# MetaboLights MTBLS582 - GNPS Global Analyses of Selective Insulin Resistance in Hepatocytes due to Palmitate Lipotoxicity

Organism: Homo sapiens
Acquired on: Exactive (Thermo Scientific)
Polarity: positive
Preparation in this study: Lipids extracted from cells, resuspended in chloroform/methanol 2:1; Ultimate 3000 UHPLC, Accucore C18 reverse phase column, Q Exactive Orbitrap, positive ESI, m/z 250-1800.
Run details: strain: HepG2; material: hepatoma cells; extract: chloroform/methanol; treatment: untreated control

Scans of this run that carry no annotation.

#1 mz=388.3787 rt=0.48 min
87.0447 (0.050), 89.0603 (1.000), 92.1075 (0.034), 133.0859 (0.667), 177.1120 (0.162), 279.0793 (0.034), 294.0707 (0.175), 295.0739 (0.529), 311.0515 (0.093), 371.2269 (0.071)

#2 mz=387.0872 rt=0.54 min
169.0647 (0.025), 186.0495 (0.026), 201.0368 (0.056), 262.0802 (0.034), 278.0757 (0.077), 294.0707 (1.000), 310.0477 (0.201), 387.0869 (0.755)

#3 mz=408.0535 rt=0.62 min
89.0603 (0.024), 107.0493 (0.028), 135.0804 (0.763), 161.0959 (0.023), 209.1171 (1.000), 223.1326 (0.499), 330.0103 (0.029), 331.0137 (0.100), 408.0529 (0.406)

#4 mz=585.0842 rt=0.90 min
89.0605 (0.018), 92.1080 (0.040), 117.8511 (0.016), 159.9220 (0.015), 168.8300 (0.014), 185.0423 (0.019), 216.0067 (0.107), 508.0454 (0.155), 555.8204 (0.016), 585.0822 (1.000)

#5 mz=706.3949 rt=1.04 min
86.0971 (0.073), 89.0602 (0.021), 107.0496 (0.047), 124.9999 (0.047), 135.0804 (0.741), 173.0960 (0.083), 184.0732 (1.000), 223.1325 (0.407), 325.1790 (0.185), 507.2737 (0.195)

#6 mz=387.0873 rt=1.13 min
92.1085 (0.054), 166.0611 (0.035), 168.0534 (0.131), 184.0341 (0.060), 228.0930 (0.034), 261.0724 (0.164), 262.0807 (0.266), 292.0373 (0.075), 370.0843 (0.816), 387.0870 (1.000)

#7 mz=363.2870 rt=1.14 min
80.9483 (0.049), 89.0604 (0.083), 90.9773 (0.258), 92.1075 (0.052), 158.9639 (0.071), 168.9000 (0.044), 319.9682 (0.038), 321.2389 (0.053), 322.2708 (0.146), 363.2872 (1.000)

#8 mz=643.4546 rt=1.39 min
89.0604 (0.041), 92.1077 (0.216), 146.0018 (0.034), 192.8027 (0.045), 301.1411 (0.885), 365.3022 (1.000), 443.3425 (0.039), 499.9706 (0.046)

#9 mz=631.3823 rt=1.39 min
80.0152 (0.024), 92.1077 (0.119), 239.2867 (0.029), 250.0974 (0.025), 261.0729 (0.029), 289.1537 (0.109), 365.3018 (0.233), 598.7678 (0.030), 631.3827 (1.000)

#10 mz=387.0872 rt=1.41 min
168.0529 (0.022), 184.0349 (0.052), 200.0289 (0.050), 228.0924 (0.039), 261.0728 (0.193), 262.0809 (0.260), 292.0367 (0.074), 309.0390 (0.025), 370.0843 (0.939), 387.0872 (1.000)

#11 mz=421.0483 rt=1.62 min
80.9486 (0.132), 90.9773 (0.198), 171.1378 (0.234), 200.0296 (0.067), 216.9234 (0.059), 261.0725 (0.163), 262.0793 (0.122), 296.0401 (0.061), 404.0457 (0.916), 421.0478 (1.000)

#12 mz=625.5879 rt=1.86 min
92.1090 (0.023), 307.3104 (0.365), 308.2946 (1.000), 325.3209 (0.415), 589.5662 (0.156)

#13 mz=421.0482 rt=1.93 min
80.9484 (0.128), 90.9771 (0.139), 92.1075 (0.113), 171.1379 (0.192), 184.0344 (0.105), 261.0735 (0.101), 262.0813 (0.159), 296.0415 (0.122), 404.0455 (1.000), 421.0477 (0.888)

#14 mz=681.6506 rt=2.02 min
92.1092 (0.061), 100.1125 (0.438), 117.1386 (0.047), 204.9154 (0.050), 293.0916 (0.046), 364.3560 (0.336), 381.3831 (1.000), 516.2673 (0.052), 645.6290 (0.553), 648.0598 (0.046)

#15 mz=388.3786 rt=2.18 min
80.9484 (0.063), 89.0603 (1.000), 92.1086 (0.168), 116.9682 (0.086), 133.0858 (0.606), 177.1116 (0.062), 195.0356 (0.086), 300.2042 (0.060), 370.2821 (0.069), 371.2264 (0.052)

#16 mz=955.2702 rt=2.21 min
92.1099 (0.267), 103.0755 (0.412), 462.0122 (0.050), 554.0076 (1.000), 661.6853 (0.068)

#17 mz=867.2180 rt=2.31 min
92.1099 (0.160), 95.0106 (0.042), 103.0758 (0.426), 402.1496 (0.052), 445.0494 (0.048), 554.0074 (1.000)

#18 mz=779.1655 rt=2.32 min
92.1066 (0.033), 103.0759 (0.415), 137.9334 (0.031), 147.1015 (0.042), 184.0731 (0.116), 268.2166 (0.031), 462.0122 (0.050), 504.0656 (0.033), 553.3378 (0.040), 554.0077 (1.000)

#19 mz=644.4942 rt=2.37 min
85.1021 (0.078), 89.0603 (1.000), 90.9771 (0.090), 92.1094 (0.162), 127.9788 (0.073), 133.0856 (0.504), 217.2647 (0.074), 310.7061 (0.070), 474.9465 (0.080), 506.2759 (0.088)

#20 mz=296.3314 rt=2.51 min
83.0862 (0.010), 88.0763 (0.149), 90.9772 (0.013), 92.1058 (0.013), 92.1107 (0.013), 166.0085 (0.017), 184.0191 (0.321), 191.9652 (0.009), 240.0817 (0.054), 296.3310 (1.000)

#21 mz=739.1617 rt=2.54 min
92.1078 (0.105), 211.0587 (0.062), 337.0402 (0.053), 402.1628 (0.051), 554.0117 (0.088), 662.1180 (0.197), 739.1608 (1.000)

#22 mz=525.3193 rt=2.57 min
92.1077 (0.125), 104.1073 (0.062), 121.9266 (0.025), 184.0733 (0.105), 525.3189 (1.000)

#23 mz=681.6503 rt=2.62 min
81.9681 (0.034), 92.1082 (0.098), 100.1126 (0.456), 364.3568 (0.214), 381.3834 (1.000), 417.7831 (0.047), 493.7169 (0.045), 645.6263 (0.692)

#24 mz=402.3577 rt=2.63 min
89.0602 (0.024), 92.1064 (0.027), 283.2628 (1.000)

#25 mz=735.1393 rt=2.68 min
86.0972 (0.040), 92.1104 (0.057), 103.0759 (0.566), 124.9996 (0.037), 184.0733 (0.853), 185.0764 (0.220), 186.0778 (0.050), 462.0123 (0.093), 553.9247 (0.048), 554.0075 (1.000)

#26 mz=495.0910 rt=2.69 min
92.1073 (0.233), 111.0804 (0.044), 217.0137 (0.064), 217.7655 (0.044), 301.2134 (0.044), 365.3029 (0.052), 369.0761 (0.103), 478.0876 (1.000), 495.0915 (0.571)

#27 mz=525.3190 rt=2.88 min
92.1076 (0.065), 104.1073 (0.105), 184.0729 (0.120), 185.0770 (0.029), 262.9234 (0.030), 314.1373 (0.019), 525.3185 (1.000)

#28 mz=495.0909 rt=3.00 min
184.0344 (0.036), 233.0089 (0.033), 260.0652 (0.062), 261.0736 (0.037), 262.0805 (0.045), 309.0403 (0.032), 369.0767 (0.145), 370.0854 (0.026), 478.0877 (1.000), 495.0906 (0.461)

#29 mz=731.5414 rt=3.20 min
86.0970 (0.106), 92.1065 (0.097), 124.9998 (0.031), 184.0733 (1.000), 185.0766 (0.125), 264.7862 (0.026), 396.9036 (0.024), 637.6453 (0.026), 700.3724 (0.026), 727.5472 (0.024)

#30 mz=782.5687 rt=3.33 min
86.0971 (0.136), 92.1093 (0.095), 107.0261 (0.133), 125.0000 (0.038), 146.9818 (0.038), 151.0517 (0.061), 184.0732 (1.000), 501.0844 (0.035), 554.0075 (0.346), 662.8532 (0.035)

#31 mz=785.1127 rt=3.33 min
86.0970 (0.101), 92.1071 (0.035), 109.0233 (0.045), 125.0004 (0.029), 184.0732 (1.000), 185.0784 (0.026), 554.0057 (0.187), 556.0079 (0.032), 606.4294 (0.028), 721.1927 (0.030)

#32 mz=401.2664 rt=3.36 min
78.0597 (0.187), 89.0602 (1.000), 92.1081 (0.776), 105.9741 (0.204), 129.9881 (0.227), 133.0857 (0.240), 254.9706 (0.199), 353.1092 (0.237)

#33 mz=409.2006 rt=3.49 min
80.9485 (0.049), 89.0500 (0.057), 92.1087 (0.090), 100.0760 (0.099), 116.8506 (0.058), 125.0860 (0.050), 156.1383 (1.000), 270.0688 (0.064), 331.7668 (0.058), 409.1967 (0.876)

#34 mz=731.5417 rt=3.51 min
86.0971 (0.108), 125.0004 (0.034), 184.0732 (1.000), 185.0765 (0.119), 563.9886 (0.025), 635.7714 (0.027), 656.0242 (0.028)

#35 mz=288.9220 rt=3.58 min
90.9773 (1.000), 220.9345 (0.161)

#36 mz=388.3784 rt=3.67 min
89.0604 (1.000), 92.1078 (0.204), 116.9683 (0.266), 133.0858 (0.538), 177.1117 (0.085), 194.9342 (0.056), 195.0357 (0.104), 304.1518 (0.062)

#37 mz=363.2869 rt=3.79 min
80.9484 (0.019), 89.0603 (0.108), 90.9773 (0.423), 92.1075 (0.109), 149.0228 (0.029), 158.9642 (0.185), 164.9199 (0.030), 321.2393 (0.065), 322.2716 (0.653), 363.2865 (1.000)

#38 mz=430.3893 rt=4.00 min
80.9484 (0.022), 88.0763 (0.478), 90.9773 (0.365), 158.9642 (0.252), 226.9513 (0.146), 311.2581 (0.033), 311.2943 (1.000), 430.3920 (0.125)

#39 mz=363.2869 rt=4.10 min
89.0602 (0.103), 90.9772 (0.341), 92.1053 (0.020), 92.1104 (0.032), 158.9638 (0.162), 321.2410 (0.028), 322.2715 (1.000), 363.2869 (0.913)

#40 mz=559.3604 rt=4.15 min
92.1070 (0.142), 217.0173 (0.220), 365.3018 (0.042), 559.3592 (1.000)

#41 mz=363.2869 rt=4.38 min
80.9487 (0.022), 89.0603 (0.105), 90.9772 (0.464), 133.0861 (0.029), 149.0229 (0.022), 158.9640 (0.196), 164.9205 (0.022), 321.2403 (0.036), 322.2713 (0.883), 363.2866 (1.000)

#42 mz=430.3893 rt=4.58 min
80.9486 (0.033), 88.0763 (0.760), 90.9773 (0.604), 92.1065 (0.098), 119.0204 (0.027), 158.9641 (0.537), 226.9513 (0.234), 294.8770 (0.036), 311.2940 (1.000), 430.3896 (0.157)

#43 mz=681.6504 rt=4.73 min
92.1087 (0.046), 100.1125 (0.303), 117.1385 (0.044), 184.0750 (0.028), 364.3565 (0.263), 381.3832 (1.000), 645.5256 (0.044), 645.6271 (0.659)

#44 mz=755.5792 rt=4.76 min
95.9928 (0.051), 146.9817 (0.260), 184.0730 (0.145), 227.0414 (0.071), 244.2131 (0.062), 258.9399 (0.056), 301.1400 (0.220), 365.3042 (0.451), 413.2658 (1.000), 572.4703 (0.235)

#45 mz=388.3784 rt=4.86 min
89.0603 (1.000), 92.1055 (0.071), 92.1111 (0.075), 116.9683 (0.215), 133.0857 (0.566), 164.8966 (0.040), 177.1119 (0.162), 190.1732 (0.039), 195.0359 (0.208), 296.3289 (0.043)

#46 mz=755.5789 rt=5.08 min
92.1093 (0.068), 97.0631 (0.046), 146.9816 (0.229), 184.0726 (0.167), 301.1390 (0.045), 365.3032 (0.453), 396.4404 (0.046), 413.2656 (1.000), 428.9500 (0.049), 572.4714 (0.076)

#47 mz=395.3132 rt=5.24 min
80.9483 (0.070), 87.0451 (0.065), 92.1079 (0.267), 117.1305 (0.058), 129.9882 (0.064), 213.0517 (0.058), 395.3132 (1.000)

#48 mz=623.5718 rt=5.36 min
92.1097 (0.266), 305.2943 (0.106), 306.2798 (0.413), 307.3111 (0.302), 308.2943 (1.000), 323.3058 (0.355), 324.2893 (0.348), 325.3202 (0.128), 341.3164 (0.110), 494.8199 (0.076)

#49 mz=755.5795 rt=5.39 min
92.1076 (0.066), 146.9813 (0.215), 184.0731 (0.135), 274.0089 (0.038), 301.1415 (0.158), 365.3014 (0.364), 369.7172 (0.046), 413.2661 (1.000), 572.4730 (0.047), 708.8323 (0.041)

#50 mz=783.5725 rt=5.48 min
86.0970 (0.044), 92.1083 (0.153), 125.0011 (0.030), 146.9819 (0.049), 153.8454 (0.030), 184.0733 (1.000), 185.0764 (0.122), 530.6906 (0.031)

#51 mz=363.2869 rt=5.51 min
89.0603 (0.111), 90.9772 (0.461), 92.1053 (0.068), 149.0231 (0.240), 158.9640 (0.238), 164.9204 (0.030), 247.2159 (0.018), 296.8921 (0.019), 321.2389 (0.034), 363.2867 (1.000)

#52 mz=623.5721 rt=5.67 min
92.1080 (0.123), 306.2780 (0.352), 307.3107 (0.324), 308.2941 (1.000), 323.3045 (0.500), 324.2894 (0.602), 325.3207 (0.299), 341.3172 (0.211), 587.5447 (0.086), 605.5593 (0.114)

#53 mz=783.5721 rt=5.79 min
86.0970 (0.057), 92.1092 (0.135), 105.1063 (0.025), 125.0001 (0.042), 130.0311 (0.025), 146.9813 (0.100), 150.1639 (0.026), 184.0732 (1.000), 185.0762 (0.131), 611.1964 (0.027)

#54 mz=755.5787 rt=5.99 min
86.0971 (0.093), 146.9816 (0.436), 184.0736 (0.205), 282.3116 (0.051), 301.1417 (0.093), 365.3015 (0.455), 413.2654 (1.000), 457.1311 (0.052), 572.4720 (0.244), 588.5045 (0.051)

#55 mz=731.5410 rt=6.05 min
86.0972 (0.122), 92.1076 (0.033), 104.1081 (0.023), 124.9999 (0.081), 184.0733 (1.000), 185.0768 (0.138), 645.7128 (0.023)

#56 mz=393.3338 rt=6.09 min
89.0602 (0.124), 92.1045 (0.036), 92.1098 (0.066), 149.0233 (0.599), 150.0268 (0.533), 151.0281 (0.215), 199.1688 (0.044), 207.8403 (0.041), 217.0178 (1.000), 393.3337 (0.306)

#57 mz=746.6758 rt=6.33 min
86.0971 (0.056), 92.1066 (0.048), 93.0227 (0.023), 110.0494 (0.023), 184.0733 (1.000), 384.3266 (0.270), 401.3497 (0.141), 665.5955 (0.042)

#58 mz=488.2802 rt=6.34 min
80.9483 (0.071), 90.9772 (0.102), 92.1060 (0.050), 158.9643 (0.193), 488.2804 (1.000)

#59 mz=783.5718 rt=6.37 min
86.0969 (0.144), 92.1069 (0.033), 124.9998 (0.033), 146.9812 (0.052), 184.0732 (1.000), 185.0764 (0.144), 566.8286 (0.030), 574.8007 (0.031), 600.5077 (0.038), 721.0912 (0.027)

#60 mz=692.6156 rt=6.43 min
80.9487 (0.059), 90.9771 (0.085), 92.1092 (0.321), 184.0735 (0.516), 216.9227 (0.082), 226.9513 (0.064), 317.2816 (0.060), 350.3022 (0.400), 365.3026 (1.000), 412.1367 (0.058)

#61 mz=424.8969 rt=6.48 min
82.9458 (0.066), 89.0602 (0.423), 90.9773 (1.000), 92.1053 (0.091), 92.1111 (0.103), 133.0856 (0.189), 172.0829 (0.049), 220.9346 (0.872), 288.9215 (0.204), 365.3008 (0.059)

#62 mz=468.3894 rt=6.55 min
89.0603 (1.000), 92.1074 (0.129), 133.0857 (0.319), 170.0303 (0.066), 272.9884 (0.055), 293.9116 (0.071), 304.0606 (0.058), 429.1182 (0.073), 456.6758 (0.090)

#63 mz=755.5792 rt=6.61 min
86.0972 (0.072), 92.1095 (0.161), 146.9815 (0.179), 184.0737 (0.077), 301.1400 (0.157), 365.3026 (0.518), 413.2654 (1.000), 509.9894 (0.036), 550.4880 (0.058), 572.4679 (0.068)

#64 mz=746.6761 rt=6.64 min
86.0972 (0.098), 105.0705 (0.045), 117.0703 (0.038), 131.0858 (0.048), 184.0732 (1.000), 230.8647 (0.031), 355.3000 (0.054), 384.3252 (0.522), 401.3532 (0.274), 665.5931 (0.050)

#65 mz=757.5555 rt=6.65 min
86.0972 (0.115), 92.1089 (0.043), 108.9766 (0.025), 137.0114 (0.027), 184.0733 (1.000), 185.0768 (0.132), 232.9084 (0.033), 414.2704 (0.034), 629.6945 (0.041)

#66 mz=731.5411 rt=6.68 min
86.0970 (0.102), 92.1064 (0.029), 124.9998 (0.057), 184.0733 (1.000), 185.0772 (0.111)

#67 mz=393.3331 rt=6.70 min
89.0604 (0.119), 92.1060 (0.176), 115.1518 (0.059), 149.0236 (0.889), 150.0268 (0.708), 151.0283 (0.321), 199.1675 (0.116), 217.0182 (1.000), 281.1720 (0.068), 393.3345 (0.386)

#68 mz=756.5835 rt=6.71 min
86.0969 (0.116), 92.1057 (0.036), 92.1112 (0.030), 124.9999 (0.028), 146.9815 (0.029), 184.0733 (1.000), 365.3036 (0.026), 366.3064 (0.032), 413.2660 (0.094), 414.2705 (0.105)

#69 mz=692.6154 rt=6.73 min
90.9774 (0.041), 92.1071 (0.137), 160.1409 (0.031), 184.0733 (0.280), 216.9230 (0.064), 226.9513 (0.047), 350.3024 (0.396), 365.3026 (1.000), 385.7993 (0.040), 487.2577 (0.029)

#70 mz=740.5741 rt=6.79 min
89.0605 (0.077), 92.1069 (0.192), 246.7297 (0.052), 301.1410 (0.084), 350.3015 (0.167), 413.2649 (1.000), 517.6307 (0.049), 599.5013 (0.075)

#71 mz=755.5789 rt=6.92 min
92.1093 (0.142), 146.9813 (0.275), 184.0737 (0.166), 301.1406 (0.248), 365.3024 (0.436), 413.2664 (1.000), 512.9732 (0.042), 527.8445 (0.043), 572.4745 (0.089), 643.4235 (0.043)

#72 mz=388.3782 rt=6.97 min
89.0603 (1.000), 92.1061 (0.071), 116.9682 (0.406), 133.0858 (0.757), 147.0651 (0.045), 170.9259 (0.049), 177.1125 (0.081), 195.0364 (0.365), 265.2512 (0.062), 371.2266 (0.067)

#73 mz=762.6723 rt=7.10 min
86.0971 (0.093), 92.1091 (0.107), 124.9999 (0.028), 184.0731 (1.000), 185.0768 (0.211), 186.0783 (0.099), 321.1173 (0.022), 377.9922 (0.024), 674.8907 (0.030), 726.8395 (0.024)

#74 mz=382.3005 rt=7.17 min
89.0601 (0.139), 92.1053 (0.082), 92.1106 (0.093), 109.0175 (0.054), 133.0857 (0.103), 202.1250 (0.055), 319.6954 (0.060), 382.2994 (1.000)

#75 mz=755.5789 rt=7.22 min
86.0970 (0.129), 87.1003 (0.032), 92.1083 (0.045), 146.9817 (0.304), 184.0729 (0.194), 301.1406 (0.156), 338.7902 (0.033), 365.3005 (0.404), 413.2660 (1.000), 572.4716 (0.163)

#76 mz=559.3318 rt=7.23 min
78.1109 (0.031), 90.9767 (0.032), 92.1069 (0.161), 112.1507 (0.034), 217.0178 (1.000), 245.8217 (0.037), 365.3016 (0.320), 366.9079 (0.040), 397.0419 (0.041)

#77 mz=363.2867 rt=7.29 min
89.0602 (0.110), 90.9772 (0.573), 92.1047 (0.037), 92.1105 (0.072), 133.0858 (0.031), 149.0232 (0.028), 158.9639 (0.229), 164.9193 (0.024), 321.2409 (0.041), 363.2868 (1.000)

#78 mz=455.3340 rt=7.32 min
85.0387 (0.013), 89.0604 (0.023), 92.1063 (0.062), 92.1118 (0.018), 132.8339 (0.013), 239.0007 (0.031), 288.7279 (0.014), 302.1450 (0.016), 414.2698 (0.149), 455.3340 (1.000)

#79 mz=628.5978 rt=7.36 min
308.2937 (0.391), 308.3190 (0.190), 309.2947 (1.000), 310.3001 (0.987), 311.3035 (0.336), 325.3210 (0.206), 326.3247 (0.318), 327.3278 (0.386), 355.0698 (0.261), 592.5749 (0.306)

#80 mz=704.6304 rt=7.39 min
86.0971 (0.089), 89.0605 (0.036), 125.0000 (0.051), 184.0733 (1.000), 185.0765 (0.031), 385.3289 (0.090), 386.3324 (0.113), 387.3359 (0.045), 403.3590 (0.046), 704.6353 (0.583)

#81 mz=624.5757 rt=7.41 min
92.1083 (0.294), 307.3098 (0.330), 308.2920 (1.000), 309.2971 (0.726), 324.2895 (0.338), 325.2888 (0.479), 325.3224 (0.317), 326.3248 (0.286), 342.3178 (0.215), 606.5645 (0.259)

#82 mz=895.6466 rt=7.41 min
92.1102 (0.240), 115.0346 (0.051), 116.9682 (0.871), 195.0359 (1.000), 384.3262 (0.060), 391.3395 (0.053), 400.8425 (0.059), 581.1396 (0.063), 707.4924 (0.055)

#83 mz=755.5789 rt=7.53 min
86.0969 (0.056), 92.1101 (0.132), 146.9816 (0.392), 184.0737 (0.173), 301.1418 (0.165), 365.3021 (0.470), 413.2660 (1.000), 550.4906 (0.075), 572.4711 (0.150), 696.4753 (0.057)

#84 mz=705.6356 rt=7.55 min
86.0970 (0.110), 89.0606 (0.021), 124.9997 (0.030), 184.0732 (1.000), 185.0767 (0.147), 386.3319 (0.024), 705.6382 (0.634)

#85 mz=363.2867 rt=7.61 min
89.0604 (0.083), 90.9773 (0.590), 92.1053 (0.039), 133.0856 (0.020), 149.0242 (0.032), 158.9642 (0.298), 164.9211 (0.025), 321.2397 (0.040), 346.3379 (0.019), 363.2867 (1.000)

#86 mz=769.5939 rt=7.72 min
92.1039 (0.068), 92.1095 (0.218), 146.9819 (0.045), 161.8814 (0.044), 189.0151 (0.069), 294.9221 (0.041), 301.1398 (0.206), 371.1041 (0.042), 379.3173 (0.533), 413.2657 (1.000)

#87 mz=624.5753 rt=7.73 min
307.3120 (0.157), 308.2906 (1.000), 309.2975 (0.906), 323.3051 (0.393), 324.2900 (0.565), 324.3158 (0.172), 325.2907 (0.854), 326.3246 (0.354), 342.3189 (0.271), 606.5643 (0.256)

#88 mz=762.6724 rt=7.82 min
86.0970 (0.108), 92.1049 (0.033), 92.1105 (0.037), 124.9997 (0.070), 184.0733 (1.000), 185.0770 (0.219), 186.0775 (0.110), 226.9515 (0.023), 447.7479 (0.024)

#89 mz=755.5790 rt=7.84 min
86.0971 (0.044), 92.1097 (0.027), 146.9818 (0.185), 183.0216 (0.021), 184.0734 (0.078), 301.1405 (0.122), 365.3024 (0.465), 413.2658 (1.000), 572.4711 (0.120), 691.1915 (0.025)

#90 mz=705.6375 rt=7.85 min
86.0969 (0.081), 92.1102 (0.053), 124.9998 (0.046), 184.0733 (1.000), 185.0769 (0.157), 385.3275 (0.021), 705.6381 (0.592)

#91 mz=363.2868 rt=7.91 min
89.0601 (0.086), 90.9772 (0.770), 92.1081 (0.088), 158.9639 (0.312), 164.9211 (0.031), 171.9538 (0.017), 240.8268 (0.017), 251.0466 (0.016), 321.2407 (0.074), 363.2870 (1.000)

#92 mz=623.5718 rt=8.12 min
305.2942 (0.107), 306.2783 (0.209), 307.3104 (0.325), 308.2944 (1.000), 323.3060 (0.516), 324.2895 (0.924), 325.3206 (0.436), 341.3153 (0.203), 587.5495 (0.114), 605.5613 (0.228)

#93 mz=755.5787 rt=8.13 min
86.0969 (0.107), 92.1069 (0.234), 146.9814 (0.483), 184.0734 (0.163), 301.1417 (0.099), 310.1047 (0.048), 365.3032 (0.438), 413.2655 (1.000), 550.4901 (0.077), 572.4727 (0.306)

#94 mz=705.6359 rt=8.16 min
86.0970 (0.093), 89.0604 (0.039), 92.1099 (0.041), 125.0002 (0.044), 184.0732 (1.000), 185.0770 (0.139), 705.6392 (0.482)

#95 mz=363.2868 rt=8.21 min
80.9486 (0.017), 89.0602 (0.036), 90.9773 (0.693), 92.1083 (0.030), 133.0863 (0.028), 158.9639 (0.297), 164.9205 (0.031), 226.9521 (0.017), 321.2407 (0.028), 363.2866 (1.000)

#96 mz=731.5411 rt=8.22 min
86.0971 (0.103), 92.1059 (0.030), 125.0000 (0.058), 184.0734 (1.000), 185.0769 (0.111)

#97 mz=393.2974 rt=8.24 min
89.0603 (0.006), 92.1071 (0.011), 149.0233 (0.104), 150.0267 (0.100), 151.0282 (0.055), 167.0341 (0.006), 197.9476 (0.006), 217.0177 (0.121), 281.1720 (0.055), 393.2961 (1.000)

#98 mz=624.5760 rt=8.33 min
226.9513 (0.215), 307.3099 (0.363), 308.2914 (1.000), 309.2983 (0.802), 323.3051 (0.307), 324.2897 (0.416), 325.2922 (0.651), 325.3226 (0.262), 326.3259 (0.184), 606.5620 (0.374)

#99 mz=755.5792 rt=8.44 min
86.0969 (0.221), 99.0398 (0.047), 146.9814 (0.468), 184.0733 (0.413), 201.0499 (0.050), 301.1405 (0.122), 365.3013 (0.540), 413.2664 (1.000), 550.4897 (0.244), 572.4758 (0.098)

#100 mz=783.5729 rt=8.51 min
86.0970 (0.146), 87.1002 (0.021), 124.9998 (0.033), 146.9815 (0.072), 184.0733 (1.000), 185.0770 (0.125), 365.2991 (0.021), 441.2980 (0.072), 542.5018 (0.020), 600.5087 (0.032)
